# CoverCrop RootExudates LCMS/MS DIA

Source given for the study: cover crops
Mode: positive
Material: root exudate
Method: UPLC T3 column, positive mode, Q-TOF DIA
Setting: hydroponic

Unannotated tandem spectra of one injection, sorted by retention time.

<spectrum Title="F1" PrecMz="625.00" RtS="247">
<MZ>91.0546 112.1125 115.0545 120.0811 121.0298 135.0811 172.0737 184.0736 279.0944 391.1942 475.3262 481.2262 494.2831 565.2836 566.2896 606.3849 619.4155 620.4152</MZ>
<intensity>27 30 18 19 17 18 25 20 16 27 50 25 34 100 26 30 76 27</intensity>
</spectrum>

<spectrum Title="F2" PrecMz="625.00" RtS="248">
<MZ>91.0544 112.1124 115.0548 120.0811 121.0295 135.0804 172.0733 184.0743 201.0471 279.0947 391.1943 475.3259 481.2250 494.2834 565.2833 566.2882 606.3840 619.4142</MZ>
<intensity>20 21 17 14 12 13 21 18 13 16 17 44 14 19 100 28 25 34</intensity>
</spectrum>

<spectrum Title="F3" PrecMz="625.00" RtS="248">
<MZ>91.0547 100.1128 112.1125 115.0547 120.0806 135.0811 172.0737 184.0737 201.0487 279.0943 461.2735 475.3257 476.3294 494.2841 565.2830 566.2896 606.3838 619.4126</MZ>
<intensity>18 12 20 16 12 14 22 20 14 13 12 55 14 12 100 26 27 14</intensity>
</spectrum>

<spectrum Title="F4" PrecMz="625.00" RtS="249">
<MZ>91.0544 104.1076 107.0495 112.1124 115.0549 121.0303 135.0810 147.0456 172.0731 184.0734 279.0947 453.3446 461.2735 475.3261 476.3290 565.2838 566.2885 606.3835</MZ>
<intensity>23 14 14 21 20 16 18 14 29 26 17 14 21 100 27 84 24 42</intensity>
</spectrum>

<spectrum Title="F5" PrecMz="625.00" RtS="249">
<MZ>91.0545 107.0499 112.1123 115.0541 121.0295 128.0621 135.0812 172.0733 184.0734 189.0907 201.0477 279.0941 461.2735 475.3257 476.3282 539.2668 565.2834 606.3831</MZ>
<intensity>20 12 17 18 14 13 18 23 18 14 14 13 15 100 23 14 34 32</intensity>
</spectrum>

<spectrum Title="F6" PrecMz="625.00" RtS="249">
<MZ>91.0546 107.0496 112.1124 115.0542 121.0292 128.0621 131.0500 135.0811 172.0743 184.0742 189.0916 191.0723 201.0479 475.3256 476.3282 525.2874 539.2688 606.3837</MZ>
<intensity>23 20 20 26 19 18 17 25 29 21 24 16 17 100 25 38 19 38</intensity>
</spectrum>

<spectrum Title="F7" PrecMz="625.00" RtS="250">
<MZ>91.0543 107.0494 112.1126 115.0546 121.0287 128.0624 131.0502 135.0808 172.0742 184.0738 189.0908 279.0944 298.1057 475.3252 525.2874 526.2901 539.2677 606.3842</MZ>
<intensity>23 20 19 26 24 19 17 25 31 19 24 17 17 55 100 22 27 31</intensity>
</spectrum>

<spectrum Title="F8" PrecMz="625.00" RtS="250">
<MZ>91.0546 107.0502 112.1126 115.0543 121.0296 128.0627 135.0808 172.0740 184.0742 189.0911 298.1062 391.1929 475.3258 506.2825 525.2884 526.2913 539.2662 606.3837</MZ>
<intensity>10 8 9 13 11 9 10 14 9 7 8 7 11 8 100 23 17 11</intensity>
</spectrum>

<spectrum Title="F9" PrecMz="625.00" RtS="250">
<MZ>91.0547 112.1124 115.0542 121.0292 128.0634 133.0871 135.0814 172.0744 184.0736 218.0821 391.1930 435.2197 494.2836 525.2882 526.2916 539.2675 541.2626 606.3826</MZ>
<intensity>5 4 8 5 5 5 5 10 6 5 5 4 5 100 23 13 7 5</intensity>
</spectrum>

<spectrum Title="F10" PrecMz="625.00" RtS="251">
<MZ>91.0546 100.0399 115.0543 133.0868 172.0744 184.0741 218.0818 377.2155 391.1945 435.2199 503.3058 525.2883 526.2922 527.2939 539.2675 541.2627 606.3839 620.3986</MZ>
<intensity>4 3 5 5 7 4 4 3 5 3 3 100 22 4 10 7 3 4</intensity>
</spectrum>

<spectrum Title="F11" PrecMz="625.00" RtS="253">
<MZ>89.0601 100.0396 133.0866 135.0814 172.0726 177.1125 184.0745 274.1811 377.2150 391.1940 435.2202 503.3069 525.2883 526.2927 539.2676 541.2621 542.2645 620.3996</MZ>
<intensity>4 3 7 3 2 3 2 6 8 6 4 6 100 20 5 10 3 6</intensity>
</spectrum>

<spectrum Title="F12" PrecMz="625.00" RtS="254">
<MZ>89.0603 133.0862 135.0809 172.0730 377.2146 391.1935 421.2398 435.2201 503.3062 525.2883 525.5203 526.2915 527.2930 539.2672 540.2700 541.2623 620.3994 621.4027</MZ>
<intensity>3 6 4 3 10 9 3 4 4 100 4 23 4 12 3 7 13 4</intensity>
</spectrum>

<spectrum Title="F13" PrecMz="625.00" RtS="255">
<MZ>133.0870 135.0807 149.0238 172.0731 184.0748 377.2149 391.1941 405.1757 407.2242 421.2399 435.2207 525.2883 526.2918 539.2667 541.2619 609.3094 620.4001 621.4029</MZ>
<intensity>6 10 8 7 6 20 22 6 6 8 11 100 23 16 8 9 31 10</intensity>
</spectrum>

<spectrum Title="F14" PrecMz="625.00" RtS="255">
<MZ>112.1125 121.0291 135.0810 149.0240 172.0738 184.0744 335.1111 377.2148 391.1937 421.2400 435.2204 442.2322 525.2870 526.2916 539.2659 609.3096 620.3999 621.4015</MZ>
<intensity>18 25 31 53 24 21 18 67 70 38 33 23 99 23 24 40 100 31</intensity>
</spectrum>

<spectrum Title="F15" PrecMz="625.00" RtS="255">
<MZ>91.0545 112.1126 121.0286 135.0811 149.0240 172.0735 184.0744 365.1220 377.2152 391.1943 421.2409 435.2205 442.2342 508.2991 525.2875 609.3096 620.4000 621.4033</MZ>
<intensity>19 18 30 39 75 23 21 50 87 58 43 30 31 20 21 44 100 32</intensity>
</spectrum>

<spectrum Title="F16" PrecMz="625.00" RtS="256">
<MZ>112.1126 121.0292 135.0809 149.0239 172.0729 184.0729 204.9811 365.1208 366.1252 377.2147 391.1937 421.2405 435.2202 442.2339 508.2988 609.3093 620.3990 621.4030</MZ>
<intensity>19 36 41 87 18 21 23 100 19 93 43 31 23 27 21 48 100 34</intensity>
</spectrum>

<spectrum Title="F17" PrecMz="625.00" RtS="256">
<MZ>112.1123 121.0288 135.0806 149.0238 172.0734 184.0734 204.9816 207.0670 358.2590 365.1210 366.1251 377.2146 391.1938 442.2337 508.2990 609.3096 620.3999 621.4024</MZ>
<intensity>9 20 20 52 10 11 15 8 9 100 17 40 18 10 13 26 68 22</intensity>
</spectrum>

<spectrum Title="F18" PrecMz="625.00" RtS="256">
<MZ>91.0547 112.1122 121.0289 135.0809 149.0238 172.0724 184.0736 204.9808 207.0674 358.2593 365.1212 366.1250 377.2146 391.1939 508.2992 609.3099 620.3995 621.4032</MZ>
<intensity>5 6 12 10 35 6 6 9 5 6 100 16 18 11 10 17 51 18</intensity>
</spectrum>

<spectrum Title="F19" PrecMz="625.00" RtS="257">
<MZ>112.1124 121.0289 135.0809 149.0239 161.0608 184.0734 204.9811 301.1171 358.2594 365.1210 366.1246 377.2146 391.1946 508.2987 525.2524 609.3094 620.3994 621.4027</MZ>
<intensity>5 10 5 28 4 4 8 5 4 100 17 11 9 8 5 14 45 15</intensity>
</spectrum>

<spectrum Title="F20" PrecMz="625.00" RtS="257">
<MZ>112.1125 121.0288 149.0240 161.0609 204.9812 254.2124 301.1171 365.1212 366.1254 377.2143 391.1939 488.3221 508.3003 525.2520 609.3096 610.3136 620.4001 621.4031</MZ>
<intensity>4 9 26 4 6 4 4 100 17 10 8 4 8 4 16 5 42 13</intensity>
</spectrum>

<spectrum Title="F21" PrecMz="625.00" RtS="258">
<MZ>112.1127 121.0290 149.0239 161.0603 204.9814 254.2121 357.0183 358.2597 365.1214 366.1251 377.2153 391.1950 429.0502 508.2997 609.3098 610.3135 620.3999 621.4030</MZ>
<intensity>4 10 26 4 7 4 4 4 100 17 12 7 4 10 18 5 36 12</intensity>
</spectrum>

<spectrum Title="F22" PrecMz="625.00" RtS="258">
<MZ>121.0289 149.0239 184.1339 204.9813 207.0666 357.0190 358.2599 365.1215 366.1252 377.2147 391.1937 429.0501 475.3259 508.2994 609.3093 610.3124 620.3997 621.4030</MZ>
<intensity>11 28 4 8 4 5 6 100 18 10 4 5 5 13 18 5 33 10</intensity>
</spectrum>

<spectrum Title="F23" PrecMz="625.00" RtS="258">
<MZ>121.0291 149.0237 161.0609 184.1336 204.9813 207.0661 357.0191 358.2598 365.1213 366.1251 377.2147 429.0500 475.3257 508.3001 509.3026 609.3098 620.4000 621.4027</MZ>
<intensity>11 30 4 6 8 4 5 9 100 18 6 5 6 20 5 14 39 13</intensity>
</spectrum>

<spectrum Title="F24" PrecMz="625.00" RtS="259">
<MZ>121.0289 149.0237 161.0601 184.1338 204.9818 207.0663 285.1300 358.2594 365.1213 366.1252 429.0497 475.3264 508.3001 509.3027 525.2541 609.3088 620.4000 621.4032</MZ>
<intensity>10 27 4 6 7 4 4 9 100 17 4 7 22 6 4 7 50 17</intensity>
</spectrum>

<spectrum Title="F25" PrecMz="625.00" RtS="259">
<MZ>112.1126 121.0287 135.0810 149.0237 161.0603 184.1340 204.9815 285.1293 311.1826 358.2594 365.1211 366.1246 475.3257 508.2998 509.3017 525.2532 620.3997 621.4030</MZ>
<intensity>3 7 3 17 4 4 4 5 4 6 100 17 9 18 4 4 53 17</intensity>
</spectrum>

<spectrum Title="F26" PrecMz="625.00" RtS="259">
<MZ>91.0545 112.1131 121.0288 149.0239 161.0612 277.0692 285.1311 301.0960 311.1846 365.1216 365.3150 366.1254 435.2212 475.3259 508.2999 569.3146 620.4002 621.4034</MZ>
<intensity>3 3 3 8 3 3 4 3 3 100 4 18 3 10 11 4 35 12</intensity>
</spectrum>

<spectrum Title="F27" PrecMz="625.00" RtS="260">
<MZ>129.0537 149.0239 162.0314 223.0609 277.0691 285.1308 365.1219 365.3147 366.1251 367.1269 435.2201 475.3257 508.2998 569.3145 570.3174 583.2942 620.3998 621.4033</MZ>
<intensity>3 5 2 2 3 3 100 5 21 3 2 8 7 11 3 2 26 8</intensity>
</spectrum>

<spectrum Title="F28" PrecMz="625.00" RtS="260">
<MZ>129.0541 149.0238 277.0690 365.1212 366.1241 367.1250 475.3260 508.2996 569.3152 570.3175 583.2933 620.3999 621.4030</MZ>
<intensity>3 3 3 100 13 3 5 6 19 5 3 19 6</intensity>
</spectrum>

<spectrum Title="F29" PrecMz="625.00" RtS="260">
<MZ>129.0534 149.0239 204.9812 277.0688 365.1217 365.3142 366.1247 367.1269 475.3258 508.2995 509.3017 569.3145 570.3174 571.3191 583.2943 585.2897 620.3993 621.4028</MZ>
<intensity>3 4 3 3 100 5 22 3 3 10 2 37 9 2 4 3 24 8</intensity>
</spectrum>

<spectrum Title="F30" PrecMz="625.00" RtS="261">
<MZ>133.0874 149.0237 204.9814 277.0688 311.1829 365.1212 365.3143 366.1245 367.1271 508.2995 509.3018 569.3145 570.3175 571.3195 583.2939 585.2896 620.3992 621.4023</MZ>
<intensity>3 6 4 3 3 100 4 18 3 20 5 64 16 4 6 6 34 11</intensity>
</spectrum>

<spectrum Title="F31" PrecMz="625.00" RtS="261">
<MZ>112.1126 133.0870 149.0241 172.0729 204.9812 311.1834 365.1212 366.1250 508.2996 509.3025 547.3323 569.3145 570.3179 571.3194 583.2932 585.2886 620.3998 621.4031</MZ>
<intensity>4 6 7 3 5 6 64 11 33 9 4 100 25 5 7 9 46 15</intensity>
</spectrum>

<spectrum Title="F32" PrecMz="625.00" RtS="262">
<MZ>91.0548 112.1119 133.0862 149.0238 184.1328 204.9810 311.1835 365.1208 508.2994 509.3017 547.3322 569.3141 570.3174 571.3194 583.2930 585.2891 620.3989 621.4025</MZ>
<intensity>3 3 5 6 5 6 7 19 28 8 4 100 25 5 7 9 43 14</intensity>
</spectrum>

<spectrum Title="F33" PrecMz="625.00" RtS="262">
<MZ>133.0871 149.0239 166.1228 184.1334 204.9812 284.2224 311.1827 365.1211 508.2992 509.3029 547.3329 569.3145 570.3177 571.3196 583.2930 585.2890 620.3997 621.4025</MZ>
<intensity>5 8 5 10 8 5 7 7 20 5 4 100 26 5 8 9 46 14</intensity>
</spectrum>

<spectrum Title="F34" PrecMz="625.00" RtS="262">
<MZ>133.0868 149.0235 166.1228 184.1334 204.9812 284.2226 296.1469 311.1832 508.2993 509.3023 547.3325 569.3145 570.3175 571.3201 583.2933 585.2885 620.3994 621.4032</MZ>
<intensity>4 8 6 11 8 6 4 6 16 4 4 100 24 6 6 9 39 13</intensity>
</spectrum>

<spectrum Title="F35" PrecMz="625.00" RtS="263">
<MZ>133.0868 149.0236 166.1228 184.1335 204.9813 284.2221 311.1826 508.2997 509.3022 547.3330 569.3148 569.5562 570.3182 571.3205 583.2939 585.2888 620.4000 621.4023</MZ>
<intensity>4 5 5 9 5 5 4 13 3 4 100 4 26 6 4 9 21 6</intensity>
</spectrum>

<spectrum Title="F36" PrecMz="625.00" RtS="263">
<MZ>133.0864 149.0238 166.1225 184.1336 204.9812 284.2225 311.1835 508.2993 509.3023 547.3331 569.3141 570.3181 571.3229 583.2935 585.2887 586.2906 620.3993 621.4017</MZ>
<intensity>6 4 4 10 4 5 3 13 3 5 100 24 4 4 11 3 16 5</intensity>
</spectrum>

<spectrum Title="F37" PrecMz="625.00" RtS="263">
<MZ>133.0864 149.0233 166.1230 184.1334 284.2227 311.1828 449.3099 508.2991 547.3323 569.3145 569.5558 570.3174 571.3197 583.2939 585.2886 586.2930 620.3992 621.4021</MZ>
<intensity>5 2 5 10 5 3 3 8 4 100 4 26 6 6 9 2 15 5</intensity>
</spectrum>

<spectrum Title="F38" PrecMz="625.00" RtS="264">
<MZ>133.0866 166.1229 184.1337 284.2231 311.1833 421.2416 435.2206 449.3094 479.2460 508.3001 547.3327 569.3145 570.3179 571.3195 583.2938 585.2887 620.4001 621.4027</MZ>
<intensity>5 9 20 10 5 3 4 6 4 7 5 100 25 5 11 8 30 9</intensity>
</spectrum>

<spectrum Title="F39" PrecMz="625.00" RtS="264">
<MZ>91.0549 166.1234 184.1339 202.1445 208.1123 284.2231 311.1833 421.2414 435.2212 449.3105 479.2476 508.3004 569.3149 570.3179 583.2947 585.2905 620.4002 621.4037</MZ>
<intensity>7 28 56 10 8 28 11 11 12 16 9 7 100 25 18 9 63 20</intensity>
</spectrum>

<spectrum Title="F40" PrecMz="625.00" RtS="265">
<MZ>91.0547 166.1231 184.1339 185.1368 202.1444 208.1129 284.2228 285.2266 311.1835 421.2420 435.2202 449.3096 479.2468 569.3145 570.3180 583.2932 620.3997 621.4030</MZ>
<intensity>9 47 100 12 17 13 50 9 12 15 14 19 10 39 9 10 42 14</intensity>
</spectrum>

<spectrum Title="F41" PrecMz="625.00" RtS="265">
<MZ>91.0546 112.1124 121.1012 138.1281 166.1231 184.1337 185.1366 202.1444 208.1131 284.2224 285.2259 311.1825 421.2410 435.2204 449.3096 479.2466 569.3133 620.3995</MZ>
<intensity>8 7 6 8 47 100 12 17 11 49 9 11 14 13 16 9 10 18</intensity>
</spectrum>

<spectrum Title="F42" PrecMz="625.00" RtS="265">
<MZ>91.0546 112.1123 166.1232 184.1338 185.1363 191.0708 202.1446 208.1128 227.0599 273.1677 284.2230 285.2266 311.1830 421.2413 435.2209 449.3100 479.2471 620.3998</MZ>
<intensity>10 9 44 100 11 8 17 10 9 10 51 9 19 24 18 26 12 9</intensity>
</spectrum>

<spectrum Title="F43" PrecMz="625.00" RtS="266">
<MZ>91.0547 112.1126 166.1232 184.0741 184.1338 191.0710 202.1449 227.0598 273.1681 284.2229 311.1834 421.2413 435.2209 449.3104 450.3132 465.2694 479.2473 607.3690</MZ>
<intensity>21 20 48 15 100 22 18 19 22 52 48 66 40 80 20 14 19 18</intensity>
</spectrum>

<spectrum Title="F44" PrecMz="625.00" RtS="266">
<MZ>91.0543 112.1121 166.1229 184.0749 184.1338 191.0711 227.0600 273.1679 284.2231 311.1837 421.2415 422.2453 435.2208 449.3105 450.3132 465.2698 479.2461 607.3680</MZ>
<intensity>19 20 18 15 36 26 15 22 18 44 62 13 45 100 23 21 12 14</intensity>
</spectrum>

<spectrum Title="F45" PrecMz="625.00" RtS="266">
<MZ>91.0545 112.1127 172.0740 184.0739 184.1336 191.0715 273.1683 311.1830 421.2411 422.2458 435.2210 436.2237 449.3101 450.3132 451.2496 465.2693 479.2467 607.3680</MZ>
<intensity>19 23 11 18 14 30 25 33 53 11 53 11 100 24 10 25 12 16</intensity>
</spectrum>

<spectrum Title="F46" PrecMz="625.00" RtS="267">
<MZ>91.0548 112.1125 115.0547 184.0738 191.0712 273.1682 279.0966 311.1822 328.1997 421.2414 435.2206 436.2233 449.2002 449.3102 450.3124 465.2685 479.2471 607.3685</MZ>
<intensity>22 38 14 24 34 32 14 43 16 62 71 15 16 100 24 27 19 22</intensity>
</spectrum>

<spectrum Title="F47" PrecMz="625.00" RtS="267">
<MZ>91.0546 112.1123 128.0630 172.0787 184.0741 191.0717 273.1687 311.1830 328.2010 421.2417 435.2215 436.2251 449.2002 449.3099 450.2130 465.2679 479.2463 607.3682</MZ>
<intensity>27 56 22 32 36 33 33 54 35 100 84 21 27 89 22 20 26 26</intensity>
</spectrum>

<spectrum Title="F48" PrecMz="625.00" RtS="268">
<MZ>91.0547 112.1123 128.0633 172.0747 184.0739 191.0716 208.1329 273.1677 311.1833 328.2024 347.2055 421.2418 422.2437 435.2203 449.2002 449.3089 450.2109 607.3672</MZ>
<intensity>22 44 18 19 24 18 16 25 42 29 15 100 20 58 17 44 21 17</intensity>
</spectrum>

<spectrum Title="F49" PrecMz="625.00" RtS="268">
<MZ>91.0547 112.1126 115.0545 126.0551 128.0629 172.0754 184.0741 208.1332 273.1682 311.1839 328.2072 421.2411 422.2440 435.2210 449.2005 449.3093 450.2127 607.3688</MZ>
<intensity>22 50 18 18 18 20 23 22 37 40 34 100 22 64 18 51 26 18</intensity>
</spectrum>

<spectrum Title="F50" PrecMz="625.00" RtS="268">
<MZ>91.0544 112.1126 115.0544 126.0551 128.0620 135.0810 184.0737 208.1335 273.1682 311.1845 328.2104 421.2418 435.2209 448.2794 449.3096 450.2130 450.3132 607.3680</MZ>
<intensity>27 54 22 28 21 25 22 33 71 39 42 100 67 20 86 33 21 23</intensity>
</spectrum>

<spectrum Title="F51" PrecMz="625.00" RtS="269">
<MZ>91.0543 112.1125 115.0547 126.0551 128.0625 135.0813 172.0746 208.1333 273.1681 311.1843 328.2112 421.2410 435.2200 449.3097 450.2130 450.3124 588.4097 613.3399</MZ>
<intensity>24 52 21 25 21 23 22 36 89 31 41 78 60 100 28 21 22 55</intensity>
</spectrum>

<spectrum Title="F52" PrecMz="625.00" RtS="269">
<MZ>91.0545 112.1124 126.0553 128.0627 135.0818 208.1335 273.1679 296.1485 311.1847 328.2122 335.1109 421.2416 435.2209 449.3098 450.2130 588.4091 613.3409 614.3441</MZ>
<intensity>19 37 21 19 16 27 86 17 24 30 20 65 44 59 20 18 100 25</intensity>
</spectrum>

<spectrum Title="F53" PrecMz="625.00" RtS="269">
<MZ>91.0546 112.1126 126.0552 128.0627 171.0813 208.1331 273.1681 311.1836 328.2123 335.1109 421.2411 422.2454 435.2206 449.3097 450.2138 588.4111 613.3412 614.3445</MZ>
<intensity>9 20 10 11 10 15 46 15 16 13 48 9 30 18 10 12 100 28</intensity>
</spectrum>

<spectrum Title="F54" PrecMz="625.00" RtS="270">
<MZ>91.0547 112.1126 115.0547 126.0550 128.0629 171.0807 208.1331 273.1684 311.1849 328.2126 335.1118 421.2414 422.2451 435.2208 588.4105 613.3414 614.3451 615.3468</MZ>
<intensity>7 12 7 8 9 9 11 35 10 12 8 39 8 23 13 100 28 6</intensity>
</spectrum>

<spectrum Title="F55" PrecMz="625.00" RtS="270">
<MZ>91.0544 112.1123 115.0543 126.0551 127.0721 128.0625 171.0808 208.1329 273.1677 311.1848 328.2119 421.2415 422.2448 435.2206 588.4103 613.3408 614.3443 615.3463</MZ>
<intensity>6 7 6 6 6 7 7 9 32 8 10 30 6 18 13 100 27 6</intensity>
</spectrum>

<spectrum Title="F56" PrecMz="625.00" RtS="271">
<MZ>91.0547 112.1123 126.0555 127.0721 128.0634 133.0867 208.1328 235.0984 273.1683 311.1841 328.2131 421.2414 435.2211 588.4103 591.3603 613.3410 614.3451 615.3479</MZ>
<intensity>5 5 6 8 6 5 8 5 29 7 9 24 14 11 5 100 27 7</intensity>
</spectrum>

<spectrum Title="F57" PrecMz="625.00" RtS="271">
<MZ>91.0546 112.1129 115.0543 126.0554 127.0720 133.0868 135.0814 208.1335 273.1679 311.1846 328.2126 421.2415 435.2212 588.4103 591.3579 613.3416 614.3445 615.3464</MZ>
<intensity>4 5 4 5 8 5 5 7 27 6 8 21 10 8 5 100 27 6</intensity>
</spectrum>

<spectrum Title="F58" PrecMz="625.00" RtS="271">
<MZ>91.0544 126.0553 127.0723 133.0873 135.0810 208.1326 273.1681 311.1854 328.2119 421.2414 435.2208 449.3099 588.4093 591.3600 608.3834 613.3412 614.3452 615.3463</MZ>
<intensity>3 4 4 6 4 6 25 5 7 15 6 4 4 5 4 100 27 7</intensity>
</spectrum>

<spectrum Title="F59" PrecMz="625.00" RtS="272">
<MZ>112.1132 126.0560 133.0870 135.0812 208.1329 273.1683 311.1843 328.2115 337.2107 421.2407 435.2197 449.3098 591.3600 608.3846 613.3413 613.5917 614.3452 615.3467</MZ>
<intensity>2 3 5 3 3 18 3 4 3 6 3 5 5 3 100 3 28 6</intensity>
</spectrum>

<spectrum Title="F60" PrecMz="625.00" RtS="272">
<MZ>89.0602 133.0866 135.0810 177.1125 208.1327 273.1682 328.2128 337.2100 449.3101 591.3597 608.3851 613.3416 613.5921 614.3452 615.3470</MZ>
<intensity>2 5 2 2 2 12 2 2 4 5 3 100 4 28 7</intensity>
</spectrum>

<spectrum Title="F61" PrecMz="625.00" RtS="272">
<MZ>114.0923 121.0296 133.0866 135.0813 177.1128 208.1337 273.1684 311.1864 328.2130 337.2101 449.3097 591.3596 608.3856 613.3414 613.5919 614.3453 615.3474</MZ>
<intensity>2 2 5 3 2 2 11 2 2 3 5 6 3 100 4 28 6</intensity>
</spectrum>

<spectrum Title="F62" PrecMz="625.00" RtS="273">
<MZ>112.1127 114.0918 121.0289 133.0865 135.0813 187.0762 229.0862 273.1679 275.0919 311.1838 337.2100 449.3101 591.3608 608.3850 613.3411 613.5910 614.3446 615.3462</MZ>
<intensity>3 4 4 5 5 3 3 12 3 4 5 10 5 3 100 3 26 6</intensity>
</spectrum>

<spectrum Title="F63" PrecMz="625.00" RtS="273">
<MZ>112.1127 114.0920 121.0288 133.0867 135.0811 156.1019 184.0744 187.0760 205.0811 229.0871 273.1674 275.0926 311.1839 337.2102 449.3100 450.3125 613.3411 614.3453</MZ>
<intensity>7 11 9 7 13 9 8 7 7 8 21 8 10 17 31 7 100 26</intensity>
</spectrum>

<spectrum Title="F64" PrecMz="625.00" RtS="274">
<MZ>114.0918 121.0291 135.0807 156.1017 184.0751 187.0757 205.0807 273.1679 275.0921 311.1851 337.2106 436.2793 449.3105 450.3113 523.2724 613.3406 614.3437 621.3850</MZ>
<intensity>43 34 42 34 24 23 30 57 24 27 82 28 100 24 22 99 27 27</intensity>
</spectrum>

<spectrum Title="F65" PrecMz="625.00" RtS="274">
<MZ>114.0916 121.0290 135.0809 149.0242 156.1016 196.1335 205.0802 273.1679 295.2393 296.1473 311.1839 337.2105 436.2784 449.3101 450.3134 523.2740 613.3404 621.3840</MZ>
<intensity>39 30 31 18 18 18 21 47 18 17 20 70 25 100 23 21 22 25</intensity>
</spectrum>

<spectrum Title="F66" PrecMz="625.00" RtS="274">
<MZ>114.0918 121.0289 135.0809 149.0230 184.0747 196.1334 273.1678 275.0926 295.2379 296.1472 311.1839 337.2101 436.2776 449.3102 450.3120 520.1796 523.2720 621.3826</MZ>
<intensity>22 30 17 12 11 13 35 11 12 13 14 34 14 100 23 11 14 25</intensity>
</spectrum>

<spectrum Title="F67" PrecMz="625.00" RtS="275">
<MZ>114.0919 121.0290 128.0625 135.0807 149.0240 161.0969 189.0917 273.1677 296.1472 311.1824 337.2097 449.3099 450.3130 465.2698 479.2469 523.2719 621.3837 622.3871</MZ>
<intensity>12 37 9 12 10 10 10 29 14 10 16 100 24 11 10 11 30 10</intensity>
</spectrum>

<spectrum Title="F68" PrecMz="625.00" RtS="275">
<MZ>115.0550 121.0289 135.0811 161.0965 171.0809 187.0761 189.0918 229.0855 273.1677 275.0920 296.1475 449.3103 450.3126 465.2687 479.2467 523.2733 621.3837 622.3883</MZ>
<intensity>13 66 17 15 16 14 18 15 29 16 23 100 23 18 16 15 45 15</intensity>
</spectrum>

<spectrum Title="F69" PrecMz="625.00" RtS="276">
<MZ>121.0288 128.0628 135.0808 161.0964 171.0807 187.0760 189.0913 217.0863 229.0858 273.1676 275.0927 296.1474 449.3098 465.2673 479.2466 523.2725 621.3834 622.3867</MZ>
<intensity>100 17 19 23 22 27 26 16 25 21 29 31 66 26 23 17 53 18</intensity>
</spectrum>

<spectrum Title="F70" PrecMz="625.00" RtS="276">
<MZ>115.0544 121.0288 128.0632 135.0806 159.0810 161.0963 171.0804 187.0761 189.0912 217.0871 229.0861 275.0922 296.1475 449.3097 465.2674 479.2465 621.3832 622.3869</MZ>
<intensity>16 100 18 17 17 26 22 27 26 17 29 34 21 24 24 22 45 14</intensity>
</spectrum>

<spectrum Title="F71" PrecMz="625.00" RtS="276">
<MZ>112.1122 115.0545 121.0288 128.0621 135.0809 159.0802 161.0964 171.0810 186.0917 187.0761 189.0912 217.0864 229.0863 275.0921 296.1475 465.2661 479.2467 621.3830</MZ>
<intensity>14 15 100 18 17 16 25 20 19 26 26 17 26 30 17 30 23 43</intensity>
</spectrum>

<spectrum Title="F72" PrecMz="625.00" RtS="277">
<MZ>91.0546 112.1128 121.0288 128.0625 135.0811 161.0600 161.0962 171.0807 186.0921 187.0771 189.0915 217.0869 229.0867 275.0918 465.2675 479.2461 621.3835 622.3870</MZ>
<intensity>15 16 100 17 20 15 23 22 27 20 29 18 19 23 49 28 54 17</intensity>
</spectrum>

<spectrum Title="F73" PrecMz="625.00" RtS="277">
<MZ>91.0546 112.1125 121.0287 128.0627 135.0808 149.0234 161.0601 161.0958 171.0803 186.0915 189.0912 200.0710 217.0864 436.2777 465.2671 479.2467 621.3829 622.3868</MZ>
<intensity>21 18 100 18 21 16 28 19 23 28 31 18 20 15 57 36 80 26</intensity>
</spectrum>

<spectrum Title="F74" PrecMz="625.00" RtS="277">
<MZ>91.0544 112.1128 121.0288 128.0631 135.0810 149.0240 161.0600 171.0815 172.0761 186.0923 189.0914 200.0712 217.0865 448.2780 465.2674 479.2465 621.3837 622.3864</MZ>
<intensity>25 18 92 16 18 19 41 23 15 19 27 26 19 16 47 44 100 32</intensity>
</spectrum>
